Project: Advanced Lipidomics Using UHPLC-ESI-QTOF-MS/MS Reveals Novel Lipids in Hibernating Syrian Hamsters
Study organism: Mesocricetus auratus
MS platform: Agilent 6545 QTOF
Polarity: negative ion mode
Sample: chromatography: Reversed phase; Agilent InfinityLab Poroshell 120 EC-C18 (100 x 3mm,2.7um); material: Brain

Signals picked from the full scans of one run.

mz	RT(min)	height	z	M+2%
742.5379	5.49	8.9e2	1	-
756.5183	5.49	7.2e2	1	-
126.0579	5.49	6.2e2	-	-
1011.9747	5.49	4.7e2	-	-
958.4803	5.51	3.4e3	2	-
969.4719	5.51	1.3e3	2	-
1010.4725	5.51	1.1e3	2	-
87.0451	5.51	1.0e3	-	-
1051.4737	5.51	8.6e2	-	-
904.6174	5.51	6.3e2	1	-
731.5212	5.51	5.9e2	-	-
132.9225	5.51	5.9e2	-	-
451.3284	5.51	5.3e2	-	-
939.4619	5.51	4.8e2	-	-
127.0544	5.53	1.4e3	-	-
1000.4852	5.53	1.3e3	-	-
497.3396	5.53	1.1e3	-	-
376.2850	5.53	1.0e3	-	-
96.9596	5.53	5.5e2	-	-
902.6022	5.53	5.2e2	-	-
271.2271	5.53	5.2e2	-	-
1023.9760	5.53	4.9e2	-	-
499.3378	5.53	4.5e2	-	-
160.9340	5.54	4.7e2	-	-
80.9632	5.54	4.7e2	-	-
459.3685	5.56	1.4e3	-	-
131.0343	5.56	7.7e2	-	-
113.0233	5.56	5.2e2	-	-
419.3015	5.56	5.0e2	-	-
820.5252	5.58	1.5e3	1	72
79.9651	5.58	5.0e2	-	-
102.9312	5.58	4.8e2	-	-
442.2644	5.58	4.4e2	-	-
154.9472	5.58	4.3e2	-	-
99.9714	5.60	1.3e3	-	-
717.5061	5.60	4.4e2	-	-
485.3837	5.62	1.1e3	-	-
858.5828	5.62	5.1e2	-	-
517.2975	5.65	8.4e2	-	-
776.4150	5.65	5.0e2	-	-
